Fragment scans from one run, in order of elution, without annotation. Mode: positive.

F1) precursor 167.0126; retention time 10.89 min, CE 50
[49.0120,133]
[104.0574,229]
[121.0840,1000]
[137.0749,130]
[139.1232,218]

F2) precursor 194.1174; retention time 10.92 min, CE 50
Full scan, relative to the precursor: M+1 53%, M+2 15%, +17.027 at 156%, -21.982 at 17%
[44.9400,335]
[58.0653,450]
[61.0593,493]
[91.0649,330]
[91.9469,338]
[92.1000,392]
[107.0492,495]
[135.0439,1000]

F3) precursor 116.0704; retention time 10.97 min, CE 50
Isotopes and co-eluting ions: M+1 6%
[70.0650,1000]
[116.0705,204]

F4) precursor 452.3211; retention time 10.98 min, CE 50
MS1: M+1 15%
[53.7913,476]
[54.7876,508]
[59.0803,551]
[71.9316,552]
[126.3959,519]
[228.4050,1000]
[303.0322,541]

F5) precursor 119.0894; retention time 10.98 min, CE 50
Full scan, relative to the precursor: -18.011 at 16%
[50.3765,962]
[99.7974,780]
[119.0899,1000]

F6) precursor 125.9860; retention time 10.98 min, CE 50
[49.8962,559]
[50.9101,525]
[60.0396,562]
[70.0651,1000]
[98.0604,672]

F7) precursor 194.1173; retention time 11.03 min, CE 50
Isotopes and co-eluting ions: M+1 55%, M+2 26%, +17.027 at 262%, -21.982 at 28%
[44.9722,274]
[56.1661,257]
[65.1708,258]
[74.5888,286]
[82.3865,260]
[114.5067,293]
[127.3070,271]
[135.0445,1000]
[194.1170,332]

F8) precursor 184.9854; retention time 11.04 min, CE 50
[53.0603,886]
[94.7121,889]
[100.3936,837]
[141.5886,854]
[151.0137,801]
[165.6079,774]
[183.3787,1000]

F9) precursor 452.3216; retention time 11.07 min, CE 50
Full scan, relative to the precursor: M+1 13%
[79.9143,790]
[105.8621,1000]
[218.7686,958]
[333.8399,845]

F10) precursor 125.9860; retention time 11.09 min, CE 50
[54.2330,721]
[109.0750,1000]

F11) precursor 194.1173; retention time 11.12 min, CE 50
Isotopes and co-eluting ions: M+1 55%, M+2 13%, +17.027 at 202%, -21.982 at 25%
[107.0494,506]
[135.0443,1000]
[158.1877,245]
[194.1183,248]

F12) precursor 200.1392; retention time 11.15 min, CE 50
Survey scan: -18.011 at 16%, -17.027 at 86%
[62.9352,808]
[99.0552,869]
[119.9228,1000]
[134.8575,865]

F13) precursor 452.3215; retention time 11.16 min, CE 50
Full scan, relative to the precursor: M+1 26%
[62.2821,352]
[70.4374,331]
[70.7171,319]
[106.2461,386]
[228.4083,1000]
[259.2713,349]
[284.3123,451]
[324.8996,356]

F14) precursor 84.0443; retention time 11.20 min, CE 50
[56.0494,1000]
[84.0444,789]

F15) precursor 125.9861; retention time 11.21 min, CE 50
[64.0863,695]
[84.9597,1000]
[95.0117,644]

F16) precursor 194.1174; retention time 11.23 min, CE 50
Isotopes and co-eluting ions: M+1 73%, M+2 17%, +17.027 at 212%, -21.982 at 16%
[56.4814,347]
[57.3781,328]
[75.4560,342]
[77.2727,291]
[95.1015,375]
[101.2073,347]
[135.0444,1000]

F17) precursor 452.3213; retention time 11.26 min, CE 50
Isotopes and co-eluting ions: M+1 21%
[51.5439,262]
[54.4176,308]
[68.7005,277]
[93.7527,373]
[126.6987,282]
[166.8478,253]
[186.5698,308]
[214.2778,283]
[228.4270,1000]
[239.2090,363]
[287.6394,302]

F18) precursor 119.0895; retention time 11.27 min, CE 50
[52.6978,768]
[71.1890,868]
[74.8588,774]
[103.0545,1000]
[116.0196,785]

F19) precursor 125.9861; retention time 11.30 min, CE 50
[47.1320,631]
[48.1106,678]
[52.1113,663]
[53.1596,807]
[71.5069,736]
[84.9592,1000]
[86.4670,740]

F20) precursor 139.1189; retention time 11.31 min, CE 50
[41.6769,805]
[53.4525,717]
[56.3119,833]
[60.6347,693]
[62.1408,685]
[63.0045,632]
[73.1707,711]
[79.6480,655]
[87.4015,659]
[139.1224,1000]

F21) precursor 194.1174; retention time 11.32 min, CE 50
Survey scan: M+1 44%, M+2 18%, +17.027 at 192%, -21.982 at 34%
[58.0654,450]
[107.0498,342]
[135.0440,1000]
[194.1172,476]

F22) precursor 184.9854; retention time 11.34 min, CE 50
[86.0966,936]
[125.7194,1000]
[125.7964,988]

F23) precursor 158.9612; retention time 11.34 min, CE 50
[45.7195,844]
[54.2334,746]
[103.4462,780]
[117.3036,1000]
[123.8835,870]

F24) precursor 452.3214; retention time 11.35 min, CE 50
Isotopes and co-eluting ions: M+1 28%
[82.9386,296]
[228.4223,1000]

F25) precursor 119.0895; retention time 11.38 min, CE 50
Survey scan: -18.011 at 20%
[40.1300,976]
[41.1931,846]
[50.7911,929]
[58.1760,886]
[63.6064,1000]
[72.8328,873]
[82.8823,841]

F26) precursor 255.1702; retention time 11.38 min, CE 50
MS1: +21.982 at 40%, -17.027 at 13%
[66.6436,684]
[69.0697,760]
[79.3589,621]
[86.0958,672]
[89.4799,676]
[119.4352,784]
[159.2845,632]
[228.4291,1000]

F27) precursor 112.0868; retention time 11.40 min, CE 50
[84.0810,275]
[95.0608,1000]
[112.0869,632]

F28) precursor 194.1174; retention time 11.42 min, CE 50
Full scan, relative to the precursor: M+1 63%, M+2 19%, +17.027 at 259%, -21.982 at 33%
[58.0651,546]
[135.0444,1000]
[135.8371,388]
[194.1202,414]

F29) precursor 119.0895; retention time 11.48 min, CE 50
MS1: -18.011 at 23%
[43.1550,828]
[46.2329,1000]
[46.9873,725]
[51.8796,777]
[52.3252,714]
[60.1588,772]
[65.8834,784]
[81.1555,682]
[95.1852,749]
[119.0896,837]

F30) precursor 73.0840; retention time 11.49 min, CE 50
[56.0576,1000]
[73.0841,600]

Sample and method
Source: Escherichia coli
MS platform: Thermo Orbitrap Exploris 240
Sample: time: 4 h; material: culture supernatant; dose: 4x MIC; strain: clinical isolate
Dataset: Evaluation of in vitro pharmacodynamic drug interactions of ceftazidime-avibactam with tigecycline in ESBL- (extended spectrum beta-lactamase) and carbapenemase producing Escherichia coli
